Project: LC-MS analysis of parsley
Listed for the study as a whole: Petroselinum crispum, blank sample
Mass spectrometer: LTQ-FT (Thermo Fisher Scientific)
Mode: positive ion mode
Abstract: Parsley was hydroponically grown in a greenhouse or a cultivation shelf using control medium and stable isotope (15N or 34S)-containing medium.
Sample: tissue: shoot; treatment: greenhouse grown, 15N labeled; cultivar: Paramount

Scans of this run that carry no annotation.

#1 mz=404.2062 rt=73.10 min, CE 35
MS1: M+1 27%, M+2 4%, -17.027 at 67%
# m/z, int
355.2131, 32
385.6899, 25
386.4699, 265
387.1600, 999

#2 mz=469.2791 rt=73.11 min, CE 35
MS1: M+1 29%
# m/z, int
144.9841, 69
147.1219, 57
149.0863, 53
158.9713, 93
171.0866, 77
173.1798, 75
201.1454, 52
213.1053, 87
215.1588, 300
231.1451, 63
233.1164, 193
239.1911, 52
257.2384, 62
261.1601, 50
275.2620, 58
287.2151, 57
299.3016, 63
305.1510, 68
307.2006, 999
323.2805, 112
341.2010, 121
349.3386, 65
359.2054, 79
377.2803, 79
397.3804, 50
415.2383, 291
433.3519, 207
451.3170, 326

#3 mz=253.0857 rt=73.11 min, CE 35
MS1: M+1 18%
# m/z, int
128.9184, 113
151.0731, 999
151.9778, 41
155.0696, 20
167.1243, 25
169.0093, 25
185.1725, 22
197.1770, 44
225.1923, 105
235.0863, 55
238.1247, 160
239.1456, 20

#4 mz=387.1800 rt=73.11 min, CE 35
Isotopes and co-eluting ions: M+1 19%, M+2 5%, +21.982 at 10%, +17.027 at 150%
# m/z, int
118.9440, 334
126.9587, 421
136.9726, 55
144.9933, 179
194.8943, 27
198.8499, 29
203.1924, 60
214.9337, 25
223.2414, 20
233.0247, 160
244.9940, 94
262.9414, 503
265.1180, 355
268.9788, 21
281.1039, 999
284.9493, 21
287.1194, 26
296.3324, 29
306.1411, 30
314.3608, 200
325.8097, 28
340.4204, 375
341.3542, 45
351.3449, 21
368.3575, 194
369.2978, 274
370.3112, 51
378.2670, 31

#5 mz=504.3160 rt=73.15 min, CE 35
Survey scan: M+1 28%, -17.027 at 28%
# m/z, int
149.1801, 64
170.9005, 65
233.1619, 133
271.8854, 46
283.0608, 27
306.8060, 54
309.2829, 63
310.7920, 164
322.3124, 33
325.3081, 689
378.8319, 26
381.6750, 44
387.2447, 35
393.3918, 50
415.4122, 50
418.3441, 83
444.3855, 50
454.3698, 38
460.0693, 104
461.0138, 156
469.2471, 999
486.5257, 854
487.3338, 133
489.8475, 110

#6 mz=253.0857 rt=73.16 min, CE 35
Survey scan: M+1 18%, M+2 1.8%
# m/z, int
128.9244, 83
151.0004, 999
151.9921, 21
167.0579, 40
179.0820, 38
185.0574, 38
197.2104, 46
225.1755, 89
238.1182, 186
239.0623, 20

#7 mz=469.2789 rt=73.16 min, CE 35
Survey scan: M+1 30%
# m/z, int
145.0263, 59
147.1474, 66
149.0287, 54
159.1028, 90
171.0878, 70
173.1043, 82
183.1141, 62
187.0219, 60
201.0702, 51
213.1614, 97
215.1621, 312
225.1170, 63
231.1223, 81
233.2345, 154
239.1872, 63
257.1480, 59
275.2275, 87
299.2682, 60
305.2616, 91
307.2556, 999
323.2649, 134
341.2665, 166
349.3282, 72
359.2148, 75
377.2536, 71
415.3607, 300
433.2745, 258
451.3149, 366

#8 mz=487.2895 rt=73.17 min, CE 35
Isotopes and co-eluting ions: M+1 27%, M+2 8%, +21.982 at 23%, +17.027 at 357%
# m/z, int
209.0977, 80
255.0394, 146
265.2293, 68
274.8673, 71
295.2009, 110
307.1286, 65
328.8622, 127
357.3580, 58
371.4564, 65
372.8594, 61
377.1612, 155
385.3461, 102
391.1979, 106
393.2454, 80
395.1951, 633
399.1866, 176
403.4387, 81
405.2243, 70
411.3156, 66
413.4025, 205
415.1926, 116
433.4373, 145
441.0918, 496
444.3823, 61
451.2122, 208
455.5429, 73
457.2538, 81
469.3182, 999

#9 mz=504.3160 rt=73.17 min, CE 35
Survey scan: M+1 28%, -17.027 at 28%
# m/z, int
233.1074, 134
234.1668, 67
253.0777, 228
255.1746, 97
261.9818, 42
273.3088, 46
282.8499, 118
301.1163, 500
307.3003, 85
308.3093, 80
313.0693, 72
325.4006, 265
326.3700, 533
357.3365, 53
358.3638, 74
372.1357, 81
387.3516, 51
401.2994, 53
419.4159, 119
440.7963, 92
442.4079, 43
451.9476, 63
461.0423, 47
469.0871, 193
470.3831, 999
477.5037, 43
487.3289, 724
488.1795, 262

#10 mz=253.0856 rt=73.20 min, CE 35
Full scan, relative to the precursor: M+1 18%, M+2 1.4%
# m/z, int
129.0222, 99
150.9358, 999
152.0240, 68
167.0100, 37
169.0496, 28
178.9981, 41
182.0588, 22
185.1736, 32
197.0744, 105
210.0399, 20
225.1245, 112
235.0401, 26
238.0274, 161

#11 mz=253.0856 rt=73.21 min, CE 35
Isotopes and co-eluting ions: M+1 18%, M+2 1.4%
# m/z, int
129.0078, 105
130.0410, 31
150.9873, 999
151.9624, 279
167.1855, 33
197.0379, 58
225.1567, 72
226.2045, 70
238.0535, 157
239.1056, 119

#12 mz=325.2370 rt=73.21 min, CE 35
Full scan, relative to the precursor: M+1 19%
# m/z, int
121.0881, 33
135.0968, 61
137.1092, 21
145.0654, 20
147.1160, 21
149.0708, 41
159.1134, 27
173.1270, 33
205.2118, 48
215.1563, 387
217.2249, 23
233.1570, 999
235.2619, 36
251.2514, 79
268.1520, 380
269.2348, 90
307.2347, 565

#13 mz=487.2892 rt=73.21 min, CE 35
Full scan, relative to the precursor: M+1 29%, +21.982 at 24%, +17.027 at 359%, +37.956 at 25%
# m/z, int
146.0795, 42
215.1512, 49
243.2770, 49
280.0581, 46
297.2055, 58
307.3399, 60
313.1998, 57
323.2575, 55
325.3885, 179
349.3777, 126
350.9664, 45
353.3457, 43
355.1932, 118
367.3388, 86
385.2860, 81
391.1287, 45
395.2406, 903
399.1650, 90
421.6501, 40
424.1075, 45
431.4327, 142
433.3917, 85
440.9350, 216
451.4177, 59
452.9467, 50
459.2204, 60
460.2943, 69
469.3102, 999

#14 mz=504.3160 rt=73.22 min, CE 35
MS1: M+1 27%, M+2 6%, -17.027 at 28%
# m/z, int
198.2167, 31
209.0744, 41
216.2617, 31
242.7617, 29
253.0452, 845
282.3138, 42
283.1258, 42
301.0468, 383
307.2189, 46
308.2593, 70
310.9195, 35
312.7114, 35
315.2186, 29
325.2286, 383
326.1239, 579
327.1774, 28
351.1784, 31
357.2952, 30
371.3284, 28
375.0852, 31
392.0168, 43
409.1563, 29
445.7902, 44
468.3944, 50
470.3376, 999
485.7224, 33
487.1671, 534
487.8537, 241

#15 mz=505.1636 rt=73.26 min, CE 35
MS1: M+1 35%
# m/z, int
149.1241, 34
175.0720, 23
177.1296, 23
196.9743, 25
215.2595, 68
233.1042, 46
253.0550, 999
261.2547, 22
279.0232, 32
282.2365, 88
297.3402, 39
301.1147, 324
308.2338, 84
309.3542, 28
325.0707, 262
326.2413, 211
371.2757, 30
373.1244, 35
385.2925, 35
387.1347, 23
449.3621, 28
458.4242, 32
459.3155, 66
468.0705, 29
470.3761, 520
473.2112, 42
487.7248, 300
488.4972, 70

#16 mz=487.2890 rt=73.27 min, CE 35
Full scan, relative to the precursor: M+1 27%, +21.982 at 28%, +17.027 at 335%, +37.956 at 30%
# m/z, int
147.1404, 141
150.8295, 104
181.0999, 158
209.1507, 91
215.2076, 170
233.2338, 116
243.8245, 99
289.0558, 85
295.1115, 225
297.1682, 100
325.3156, 511
350.9434, 213
358.9500, 124
363.2419, 134
371.4436, 80
381.2289, 172
395.4214, 442
415.4129, 111
431.3092, 222
433.1920, 91
441.0912, 417
443.2439, 101
451.6605, 189
453.2109, 149
456.9543, 91
458.0437, 92
459.1782, 94
469.3062, 999

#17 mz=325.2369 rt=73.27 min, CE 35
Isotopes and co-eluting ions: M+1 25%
# m/z, int
121.0941, 43
123.0852, 22
135.0638, 57
137.0746, 22
147.1116, 29
149.0193, 43
159.0868, 28
173.1694, 27
205.2097, 43
215.1614, 473
217.2537, 27
233.1001, 999
235.2288, 40
251.1089, 107
268.1196, 427
269.1746, 111
289.2617, 23
307.2609, 565

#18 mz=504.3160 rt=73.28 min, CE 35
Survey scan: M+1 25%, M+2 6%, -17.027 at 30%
# m/z, int
253.0793, 999
301.2024, 57
307.0387, 30
308.2881, 33
313.0482, 21
325.1838, 52
326.2050, 140
469.4367, 80
470.2219, 275
486.2328, 23
487.2726, 153
488.1635, 36

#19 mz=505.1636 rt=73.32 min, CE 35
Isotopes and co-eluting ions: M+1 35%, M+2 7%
# m/z, int
142.9931, 80
195.2122, 34
233.1171, 30
234.2528, 46
248.9780, 32
251.8050, 43
253.0909, 999
254.0439, 36
261.2658, 29
283.3552, 33
301.0640, 600
317.0605, 42
331.1580, 38
335.3750, 63
385.2608, 33
403.3610, 31
413.3130, 79
440.0249, 38
445.3377, 32
447.3904, 85
468.3516, 45
470.3653, 233
471.4393, 55
473.3194, 51
486.2941, 171
487.2737, 636
488.2101, 196
490.3207, 88

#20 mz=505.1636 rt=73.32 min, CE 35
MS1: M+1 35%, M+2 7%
# m/z, int
146.9861, 27
253.0848, 163
254.2310, 73
263.2408, 999
275.0985, 26
278.0211, 21
282.1856, 51
302.1551, 20
307.2903, 51
313.1540, 31
381.2717, 30
388.2112, 24
425.3205, 46
446.3553, 20
469.2984, 39
470.3728, 22
488.3340, 128
491.1831, 31
497.2646, 30

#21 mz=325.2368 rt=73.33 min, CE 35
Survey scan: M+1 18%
# m/z, int
121.0289, 41
133.1166, 24
135.1043, 55
149.1623, 50
159.1924, 34
173.1347, 26
205.1367, 52
215.2169, 432
217.0968, 22
233.1605, 999
235.2375, 32
251.2036, 90
268.1131, 492
269.1149, 172
289.2178, 27
307.1834, 452

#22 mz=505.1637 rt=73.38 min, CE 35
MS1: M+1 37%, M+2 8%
# m/z, int
163.0605, 32
212.9219, 74
253.1308, 999
263.0468, 34
283.3197, 71
295.2551, 42
301.1894, 191
313.0043, 84
321.3484, 83
329.1957, 31
363.3292, 96
370.6512, 58
373.2230, 40
384.9286, 36
413.3094, 34
423.0810, 79
431.2189, 64
441.2538, 57
445.2924, 38
459.4232, 74
461.4373, 167
469.3128, 126
470.2610, 52
477.8188, 32
487.2978, 269
488.0399, 135
489.4184, 49
491.2821, 33

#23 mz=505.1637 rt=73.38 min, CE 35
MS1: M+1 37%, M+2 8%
# m/z, int
175.1780, 45
232.8607, 50
234.2741, 45
253.1410, 950
254.1229, 999
263.1177, 997
276.1548, 29
302.2851, 63
312.8487, 60
321.2661, 23
328.8990, 29
349.1375, 50
371.1918, 23
398.1839, 25
402.7923, 42
410.0689, 32
419.9978, 33
421.3551, 28
423.5025, 26
425.3998, 96
426.4062, 28
428.0711, 25
445.9066, 68
460.1591, 47
470.3755, 43
487.5443, 127
488.3894, 229
497.9469, 65

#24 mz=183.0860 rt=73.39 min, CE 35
# m/z, int
122.9614, 34
129.1396, 70
136.9673, 62
138.9875, 84
141.9699, 168
146.9726, 364
155.0243, 170
165.0120, 999
168.1512, 32

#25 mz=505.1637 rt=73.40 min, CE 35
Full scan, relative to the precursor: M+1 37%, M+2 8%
# m/z, int
242.2987, 98
253.1238, 620
254.2189, 569
263.1400, 999
263.9410, 481
303.2690, 212
314.9245, 90
335.2669, 146
341.3731, 88
371.3991, 146
391.3446, 146
398.7047, 348
405.3293, 84
407.0883, 184
419.0770, 255
421.2539, 89
422.1346, 102
426.4176, 96
435.4385, 191
447.1868, 249
449.4194, 300
451.2909, 84
463.1783, 123
471.3139, 326
474.4207, 178
475.4180, 143
489.1030, 994
498.5091, 177

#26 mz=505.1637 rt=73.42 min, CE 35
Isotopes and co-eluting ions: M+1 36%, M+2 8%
# m/z, int
180.8839, 28
190.8642, 27
210.9277, 28
253.1155, 957
254.1038, 999
255.1998, 119
263.1102, 344
263.8870, 30
274.9154, 27
300.8246, 62
301.9166, 171
307.3479, 48
313.0571, 45
324.1780, 29
368.1480, 28
372.2963, 66
386.4138, 50
406.6970, 34
410.1112, 39
416.9871, 42
440.8163, 24
447.2421, 37
460.2365, 45
470.9669, 29
479.8526, 26
487.4277, 64
488.3646, 107
489.1797, 30

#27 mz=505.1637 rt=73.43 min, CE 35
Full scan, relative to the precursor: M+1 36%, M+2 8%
# m/z, int
179.0857, 83
219.0120, 76
235.1364, 70
253.1244, 398
254.1818, 750
255.1830, 217
263.2782, 999
266.1367, 81
267.2602, 79
271.0665, 123
309.1168, 108
312.9600, 163
314.1158, 80
335.2974, 388
337.2678, 79
340.6699, 88
380.9693, 172
392.7685, 70
399.1407, 140
407.2493, 65
419.2926, 94
446.8825, 186
463.2406, 220
466.1045, 169
471.2746, 146
478.0740, 65
478.7969, 111
489.2886, 566

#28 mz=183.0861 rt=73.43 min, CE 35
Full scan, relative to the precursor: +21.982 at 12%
# m/z, int
94.9112, 39
104.9608, 158
123.0792, 155
128.9286, 68
136.9192, 302
138.8231, 192
140.8296, 180
141.8598, 67
146.9864, 358
152.1044, 45
153.9460, 33
155.0763, 248
165.0308, 999

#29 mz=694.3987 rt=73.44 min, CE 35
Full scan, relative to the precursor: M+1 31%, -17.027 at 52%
# m/z, int
261.3159, 433
335.3547, 98
353.2695, 999
357.1955, 89
405.1294, 91
421.0156, 93
440.9531, 93
441.9808, 327
454.3951, 114
456.7228, 116
476.3062, 105
482.3879, 162
490.5277, 97
497.1201, 129
514.6169, 217
537.9931, 91
544.5193, 116
581.1989, 100
605.5037, 96
633.4819, 92
635.7250, 91
648.1845, 226
650.4037, 171
651.1130, 181
657.8640, 127
659.1805, 212
675.8590, 765
676.4726, 432

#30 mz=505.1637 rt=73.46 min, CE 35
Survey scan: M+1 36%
# m/z, int
202.8749, 123
253.1570, 376
254.0703, 999
255.2073, 436
256.2321, 453
282.2726, 204
289.2910, 115
291.1345, 197
322.3244, 203
325.1475, 177
365.2608, 130
391.0791, 115
393.0627, 271
393.7005, 132
402.9544, 127
404.2871, 188
415.1931, 141
419.3985, 151
427.4432, 308
433.4099, 151
447.4869, 314
449.1788, 734
451.0673, 129
453.8933, 131
460.9839, 344
472.0139, 136
488.2404, 228
489.3735, 777

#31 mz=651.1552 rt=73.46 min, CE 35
# m/z, int
271.1486, 940
397.9254, 53
399.0535, 67
403.2698, 22
433.1470, 50
475.1491, 34
519.0500, 605
524.4415, 999
525.2045, 43
565.0829, 65

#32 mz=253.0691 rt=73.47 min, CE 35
# m/z, int
102.9305, 43
106.8767, 23
128.9738, 99
151.0190, 999
152.0155, 49
167.0860, 39
169.1794, 43
179.1048, 67
184.9392, 37
197.1197, 39
225.0241, 79
238.1125, 234

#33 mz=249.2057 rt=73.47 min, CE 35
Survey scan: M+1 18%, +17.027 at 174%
# m/z, int
96.8962, 55
111.0367, 74
116.9769, 74
124.8619, 54
149.0196, 32
173.0158, 999
175.1759, 87
193.9310, 54
205.0821, 56
207.2124, 24
213.1828, 21
218.0577, 68
221.1792, 29
230.7905, 194
234.2673, 49

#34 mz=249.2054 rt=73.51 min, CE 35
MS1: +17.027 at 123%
# m/z, int
114.9179, 239
116.9093, 116
121.1132, 35
132.9419, 30
142.8918, 41
158.8232, 41
161.1430, 31
172.9040, 999
185.0960, 46
193.0549, 27
206.9212, 46
246.8621, 27

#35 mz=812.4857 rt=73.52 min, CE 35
# m/z, int
235.1190, 999
247.1071, 197
250.9662, 499
262.8998, 321
278.2520, 354
279.0168, 605
295.0057, 329
309.3317, 282
323.0138, 523
332.1921, 260
349.2379, 316
366.9066, 898
413.0513, 282
426.7654, 203
454.8444, 358
540.6191, 188
560.5021, 239
561.2434, 168
587.2051, 356
601.0385, 184
618.3764, 196
619.9714, 189
678.4871, 167
685.6619, 939
686.4762, 191
731.1402, 166
776.7230, 793
794.4995, 345

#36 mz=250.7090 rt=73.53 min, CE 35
# m/z, int
98.8870, 22
104.8849, 43
149.0361, 999
194.9926, 147
205.0999, 102
208.2257, 55
222.2573, 152
223.0387, 428
247.1883, 74

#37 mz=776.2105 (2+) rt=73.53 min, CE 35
# m/z, int
294.7685, 371
325.2169, 240
365.2548, 317
379.2797, 433
394.4373, 330
395.0864, 310
409.0953, 270
415.3470, 736
449.5212, 359
505.8730, 247
507.0193, 206
547.6078, 296
561.9003, 233
575.3088, 425
594.4675, 673
613.2537, 637
622.3947, 999
644.5723, 346
645.4385, 289
699.6433, 433
705.1022, 442
709.5269, 749
744.3891, 433
756.7795, 247
757.7438, 559
758.7248, 872
1148.5352, 378
1280.4257, 351

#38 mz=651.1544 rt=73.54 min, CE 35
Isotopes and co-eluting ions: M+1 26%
# m/z, int
271.0464, 921
397.8827, 35
399.0319, 49
403.2429, 22
433.1320, 45
519.1357, 590
524.4471, 999
525.1835, 32
565.0851, 52

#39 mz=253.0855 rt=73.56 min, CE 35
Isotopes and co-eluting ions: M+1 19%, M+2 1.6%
# m/z, int
103.0321, 21
129.0157, 115
150.9905, 999
152.0365, 49
166.0154, 31
179.0056, 22
179.9050, 23
185.2268, 23
194.2142, 22
197.1615, 58
225.1747, 73
238.1128, 133

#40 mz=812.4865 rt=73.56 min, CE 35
# m/z, int
234.9404, 382
251.1176, 999
261.1881, 180
263.2282, 512
266.1268, 94
278.9739, 350
323.0098, 790
324.1202, 113
367.0671, 350
382.0030, 167
410.2379, 153
410.9462, 139
479.2389, 103
500.3488, 95
510.9645, 125
513.1232, 87
523.4946, 108
543.0494, 121
560.1685, 112
577.4562, 196
585.1456, 134
586.8045, 126
639.5082, 177
644.1533, 128
685.7717, 941
734.3287, 164
777.2076, 142
793.5724, 133

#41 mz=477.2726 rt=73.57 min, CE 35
# m/z, int
335.1989, 999
459.2250, 64

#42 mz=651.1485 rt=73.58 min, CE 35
# m/z, int
271.0517, 999
398.1271, 47
399.0133, 40
433.0583, 47
475.0931, 31
519.0732, 648
524.4802, 794
565.0093, 37

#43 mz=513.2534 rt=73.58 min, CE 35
# m/z, int
190.8703, 139
197.0249, 203
253.1299, 999
255.0000, 55
265.1268, 92
283.0134, 62
305.1119, 53
309.0471, 245
339.1635, 93
341.3875, 121
347.2877, 184
351.1107, 132
353.0757, 64
365.2165, 68
378.7947, 63
381.3575, 143
395.3586, 68
397.3804, 118
405.4479, 53
427.0941, 70
439.0453, 104
439.7209, 61
441.3190, 97
451.3765, 70
469.5759, 127
495.2215, 611
496.2209, 172
503.4182, 142

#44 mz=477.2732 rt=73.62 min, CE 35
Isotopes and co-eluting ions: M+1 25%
# m/z, int
335.3113, 999
459.2773, 62

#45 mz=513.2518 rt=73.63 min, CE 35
# m/z, int
193.0749, 31
227.0450, 32
237.2611, 57
250.8615, 31
253.0800, 999
261.2804, 39
279.2415, 41
293.1360, 33
305.1523, 36
319.2925, 27
327.1976, 39
333.9843, 42
341.0468, 52
343.3719, 27
351.2538, 56
353.0327, 66
379.1095, 25
383.2682, 25
399.3849, 53
425.2117, 69
439.4504, 32
452.4529, 32
453.2093, 43
467.3488, 58
477.2946, 61
495.2463, 170
496.8277, 39
504.5950, 28

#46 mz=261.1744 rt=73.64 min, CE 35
# m/z, int
145.0041, 999
163.1003, 660
243.1050, 377

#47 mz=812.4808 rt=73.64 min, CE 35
# m/z, int
234.9523, 688
251.1269, 733
263.0822, 909
278.7869, 670
294.1679, 270
294.7783, 162
306.9997, 235
313.2820, 332
322.9550, 999
327.2098, 190
339.3973, 222
351.0398, 206
367.0129, 457
410.9180, 268
455.0574, 439
534.5878, 214
542.9526, 333
558.7700, 424
560.0808, 268
650.6260, 373
685.7737, 624
710.4611, 196
751.9488, 255
776.4149, 439
777.1817, 337
789.5310, 300
794.4115, 255
795.3035, 268

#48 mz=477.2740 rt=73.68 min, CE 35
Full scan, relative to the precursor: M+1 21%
# m/z, int
335.2864, 999
459.1618, 55

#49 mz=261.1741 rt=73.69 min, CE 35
# m/z, int
145.1134, 999
162.9570, 724
243.1403, 397

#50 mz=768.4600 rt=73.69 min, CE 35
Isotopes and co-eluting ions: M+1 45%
# m/z, int
219.0957, 208
234.9097, 453
250.9589, 439
263.1021, 999
279.0148, 711
295.0542, 89
322.9368, 312
338.7868, 155
350.7480, 132
366.7328, 309
394.7902, 115
411.1604, 393
437.1907, 70
438.9635, 138
455.0452, 282
468.0002, 120
485.0825, 68
497.2327, 163
499.2318, 85
512.8619, 81
543.0264, 225
597.5568, 95
641.6295, 78
642.9749, 77
721.7636, 86
732.4721, 350
733.1980, 89
750.2374, 137

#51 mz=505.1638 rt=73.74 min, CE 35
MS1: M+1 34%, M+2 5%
# m/z, int
253.0835, 999
255.3123, 98
269.3328, 41
271.0895, 32
301.1614, 521
309.0067, 31
310.1902, 114
312.9762, 88
357.6747, 48
359.4116, 84
369.2756, 33
372.2358, 44
373.3037, 81
385.3806, 68
405.4045, 40
409.4712, 63
417.3794, 60
423.3664, 33
426.9289, 43
431.3506, 62
441.0555, 37
443.3042, 35
459.3501, 55
461.1544, 132
473.2155, 34
487.2127, 375
488.0219, 42
489.2222, 39
